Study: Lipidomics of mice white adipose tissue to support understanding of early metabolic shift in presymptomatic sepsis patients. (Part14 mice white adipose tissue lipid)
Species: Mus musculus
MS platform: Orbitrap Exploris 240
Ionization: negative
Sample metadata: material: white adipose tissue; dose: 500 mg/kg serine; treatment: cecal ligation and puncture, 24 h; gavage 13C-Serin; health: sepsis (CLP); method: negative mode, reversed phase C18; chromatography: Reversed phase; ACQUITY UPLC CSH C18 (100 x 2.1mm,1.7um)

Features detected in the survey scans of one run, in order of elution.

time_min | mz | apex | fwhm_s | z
4.79 | 200.802 | 2.5e5 | 5 | -
4.79 | 924.141 | 2.5e5 | 8 | -
4.79 | 850.084 | 1.8e5 | 7 | -
4.80 | 857.115 | 7.5e5 | 5 | -
4.80 | 203.074 | 6.8e5 | 5 | -
4.80 | 828.196 | 6.4e5 | 6 | -
4.80 | 886.115 | 5.9e5 | 5 | 1
4.80 | 906.062 | 4.0e5 | 11 | -
4.80 | 899.080 | 3.6e5 | 8 | 1
4.80 | 859.114 | 3.5e5 | 6 | -
4.80 | 243.053 | 3.1e5 | 5 | -
4.80 | 911.073 | 2.9e5 | 7 | -
4.80 | 954.097 | 2.4e5 | 8 | -
4.80 | 320.886 | 1.9e5 | 7 | -
4.81 | 889.049 | 4.9e5 | 11 | -
4.81 | 952.095 | 4.6e5 | 8 | -
4.81 | 909.064 | 3.1e5 | 10 | -
4.81 | 838.175 | 2.5e5 | 7 | -
4.81 | 848.161 | 2.1e5 | 8 | -
4.82 | 849.085 | 3.3e5 | 7 | -
4.82 | 880.061 | 3.2e5 | 11 | -
4.82 | 848.089 | 2.3e5 | 3 | -
4.85 | 918.032 | 5.5e5 | 11 | 1
4.85 | 898.080 | 4.4e5 | 10 | -
4.85 | 890.091 | 2.9e5 | 12 | 1
4.85 | 962.072 | 1.7e5 | 7 | -
4.85 | 847.161 | 1.7e5 | 5 | -
4.87 | 922.028 | 5.6e5 | 15 | 1
4.87 | 881.062 | 1.9e5 | 5 | -
4.89 | 714.054 | 4.8e5 | 5 | 1
4.89 | 708.020 | 2.5e5 | 4 | 1
4.89 | 724.083 | 2.1e5 | 4 | 1
4.90 | 704.026 | 5.9e5 | 4 | 1
4.90 | 695.130 | 5.9e5 | 5 | 1
4.94 | 938.089 | 6.7e5 | 6 | 1
4.94 | 949.119 | 2.6e5 | 5 | 1
4.94 | 948.117 | 2.3e5 | 6 | -
4.94 | 828.094 | 1.5e5 | 6 | -
4.95 | 903.980 | 1.3e6 | 5 | 1
4.95 | 934.066 | 9.6e5 | 5 | 1
4.95 | 857.131 | 9.1e5 | 5 | 1
4.95 | 779.115 | 8.3e5 | 5 | 1
4.95 | 877.114 | 5.8e5 | 5 | 1
4.95 | 806.135 | 5.0e5 | 5 | 1
4.95 | 930.059 | 4.2e5 | 5 | 1
4.95 | 699.094 | 3.9e5 | 5 | 1
4.95 | 912.016 | 3.4e5 | 5 | 1
4.95 | 974.020 | 3.0e5 | 5 | 1
4.95 | 810.035 | 2.8e5 | 7 | 1
4.95 | 965.990 | 2.0e5 | 5 | 1
4.95 | 937.014 | 2.0e5 | 5 | 1
4.95 | 919.165 | 1.9e5 | 5 | -
4.95 | 920.165 | 1.8e5 | 5 | 1
4.96 | 869.009 | 3.6e5 | 6 | 1
4.96 | 799.140 | 3.2e5 | 5 | -
4.96 | 808.036 | 2.4e5 | 7 | 1
4.96 | 653.088 | 2.2e5 | 3 | 1
4.96 | 787.147 | 2.1e5 | 4 | 1
4.96 | 581.049 | 1.9e5 | 4 | -
4.97 | 879.039 | 2.3e5 | 7 | 1
4.99 | 818.066 | 3.2e5 | 7 | 1
5.03 | 920.032 | 2.4e5 | 5 | 1
5.06 | 858.087 | 2.1e5 | 10 | 1
5.07 | 848.058 | 2.6e5 | 6 | 1
5.13 | 929.968 | 2.3e5 | 4 | 1
5.13 | 937.999 | 1.6e5 | 5 | 1
5.14 | 953.122 | 3.3e5 | 6 | -
5.14 | 817.156 | 1.7e5 | 15 | 1
5.14 | 928.971 | 1.5e5 | 5 | -
5.15 | 256.955 | 3.7e5 | 77 | -
5.15 | 954.122 | 3.3e5 | 5 | 1
5.15 | 803.105 | 3.0e5 | 6 | 1
5.15 | 849.112 | 1.8e5 | 5 | 1
5.15 | 999.130 | 1.5e5 | 5 | 1
5.16 | 769.146 | 3.5e5 | 5 | 1
5.17 | 563.130 | 1.2e6 | 5 | 1
5.17 | 667.135 | 1.0e6 | 6 | 1
5.17 | 695.995 | 8.7e5 | 7 | 1
5.17 | 788.073 | 7.0e5 | 5 | 1
5.17 | 780.042 | 3.3e5 | 5 | 1
5.17 | 798.101 | 3.1e5 | 5 | 1
5.17 | 778.044 | 2.8e5 | 5 | 1
5.17 | 709.182 | 2.8e5 | 5 | 1
5.17 | 679.045 | 2.3e5 | 6 | 1
5.17 | 745.113 | 2.1e5 | 6 | 1
5.17 | 623.169 | 1.7e5 | 5 | 1
5.17 | 691.155 | 1.6e5 | 4 | 1
5.17 | 689.156 | 1.4e5 | 5 | -
5.18 | 718.047 | 9.9e5 | 6 | 1
5.18 | 764.037 | 6.5e5 | 6 | 1
5.18 | 693.997 | 6.5e5 | 7 | 1
5.18 | 712.058 | 4.3e5 | 5 | 1
5.18 | 774.065 | 3.5e5 | 5 | 1
5.18 | 754.008 | 2.6e5 | 7 | 1
5.18 | 662.084 | 2.1e5 | 5 | 1
5.18 | 727.032 | 2.1e5 | 7 | 1
5.18 | 686.060 | 2.0e5 | 6 | -
5.18 | 255.822 | 1.8e5 | 34 | -
5.18 | 677.046 | 1.5e5 | 6 | -
5.19 | 728.108 | 1.1e6 | 7 | 1
5.19 | 671.099 | 7.6e5 | 5 | 1
5.19 | 738.135 | 7.4e5 | 5 | 1
5.19 | 720.079 | 3.0e5 | 6 | 1
5.19 | 461.116 | 2.9e5 | 6 | 1
5.19 | 702.030 | 2.9e5 | 7 | 1
5.19 | 926.042 | 2.9e5 | 4 | 1
5.19 | 906.114 | 2.5e5 | 5 | 1
5.19 | 579.161 | 2.2e5 | 5 | 1
5.20 | 916.007 | 4.2e5 | 6 | 1
5.20 | 914.009 | 4.1e5 | 5 | -
5.20 | 409.311 | 1.8e5 | 5 | 1
5.20 | 696.092 | 1.5e5 | 6 | 1
5.22 | 210.950 | 4.7e5 | 77 | -
5.22 | 924.039 | 2.4e5 | 4 | 1
5.22 | 493.242 | 1.8e5 | 76 | -
5.22 | 229.874 | 1.7e5 | 77 | -
5.22 | 859.130 | 1.4e5 | 5 | 1
5.23 | 998.094 | 1.5e5 | 7 | 1
5.27 | 776.037 | 2.1e5 | 3 | -
5.28 | 840.008 | 8.9e5 | 4 | 1
5.28 | 838.011 | 7.1e5 | 4 | 1
5.28 | 755.114 | 3.3e5 | 4 | 1
5.28 | 829.980 | 3.2e5 | 5 | 1
5.28 | 829.115 | 3.0e5 | 4 | 1
5.28 | 827.982 | 2.8e5 | 4 | 1
5.28 | 774.038 | 2.4e5 | 5 | -
5.28 | 848.040 | 2.2e5 | 5 | 1
5.29 | 850.038 | 2.8e5 | 4 | -
5.30 | 824.545 | 4.6e5 | 5 | 1
5.30 | 297.047 | 2.4e5 | 6 | -
5.30 | 907.976 | 2.3e5 | 6 | -
5.30 | 809.036 | 1.8e5 | 10 | -
5.31 | 203.087 | 9.2e5 | 5 | -
5.31 | 891.009 | 5.2e5 | 6 | 1
5.31 | 901.038 | 3.5e5 | 7 | -
5.31 | 203.074 | 3.4e5 | 5 | -
5.31 | 201.071 | 2.3e5 | 5 | -
5.31 | 947.020 | 1.5e5 | 7 | -
5.33 | 876.038 | 7.9e5 | 6 | 1
5.33 | 833.035 | 7.2e5 | 6 | 1
5.33 | 831.113 | 5.2e5 | 7 | -
5.33 | 832.113 | 4.6e5 | 7 | -
5.33 | 653.087 | 3.8e5 | 6 | -
5.33 | 902.113 | 3.8e5 | 7 | 1
5.33 | 902.038 | 3.4e5 | 5 | 1
5.33 | 930.013 | 3.2e5 | 5 | 1
5.33 | 745.050 | 2.7e5 | 5 | -
5.33 | 939.043 | 2.2e5 | 6 | -
5.33 | 903.980 | 2.1e5 | 6 | 1
5.33 | 897.019 | 2.0e5 | 6 | -
5.33 | 938.043 | 2.0e5 | 6 | -
5.33 | 922.034 | 1.8e5 | 7 | -
5.34 | 815.141 | 6.1e5 | 5 | 1
5.34 | 866.007 | 4.8e5 | 6 | 1
5.34 | 802.120 | 3.9e5 | 6 | 1
5.34 | 654.088 | 3.1e5 | 5 | 1
5.34 | 917.025 | 2.2e5 | 5 | -
5.34 | 929.016 | 2.2e5 | 5 | -
5.34 | 928.014 | 2.1e5 | 6 | -
5.34 | 808.036 | 1.9e5 | 10 | -
5.34 | 828.155 | 1.9e5 | 5 | -
5.35 | 918.029 | 2.2e5 | 7 | 1
5.35 | 946.019 | 1.8e5 | 7 | -
5.35 | 948.018 | 1.8e5 | 6 | -
5.36 | 745.550 | 5.8e5 | 6 | 1
5.38 | 799.141 | 2.1e5 | 8 | -
5.39 | 810.036 | 2.0e5 | 20 | -
5.39 | 502.138 | 1.5e5 | 70 | -
5.41 | 924.056 | 2.4e5 | 7 | 1
5.41 | 934.080 | 1.8e5 | 7 | 1
5.42 | 729.177 | 3.1e5 | 22 | 1
5.42 | 221.889 | 1.5e5 | 68 | -
5.44 | 842.127 | 9.4e5 | 5 | 1
5.44 | 1020.018 | 6.1e5 | 6 | 1
5.44 | 818.028 | 2.9e5 | 6 | 1
5.44 | 846.156 | 2.3e5 | 6 | 1
5.44 | 857.181 | 1.5e5 | 5 | 1
5.46 | 812.042 | 1.4e6 | 6 | 1
5.46 | 803.105 | 9.7e5 | 5 | 1
5.46 | 1007.148 | 8.7e5 | 6 | 1
5.46 | 956.151 | 5.6e5 | 5 | 1
5.46 | 929.132 | 5.3e5 | 5 | 1
5.46 | 1439.303 | 4.1e5 | 5 | 1
5.46 | 1018.020 | 4.0e5 | 6 | 1
5.46 | 785.180 | 3.5e5 | 5 | 1
5.46 | 1038.078 | 3.3e5 | 5 | 1
5.46 | 845.076 | 3.2e5 | 6 | 1
5.46 | 1438.301 | 2.9e5 | 5 | -
5.46 | 874.050 | 2.1e5 | 5 | 1
5.46 | 741.213 | 1.9e5 | 5 | 1
5.46 | 830.104 | 1.8e5 | 6 | -
5.46 | 877.148 | 1.6e5 | 5 | 1
5.46 | 856.180 | 1.5e5 | 5 | -
5.46 | 1430.272 | 1.5e5 | 3 | 1
5.46 | 939.159 | 1.5e5 | 5 | 1
5.47 | 1028.049 | 7.6e5 | 6 | 1
5.47 | 884.053 | 3.8e5 | 28 | 1
5.47 | 297.047 | 3.5e5 | 5 | -
5.47 | 882.053 | 3.4e5 | 5 | 1
5.47 | 820.071 | 2.9e5 | 11 | 1
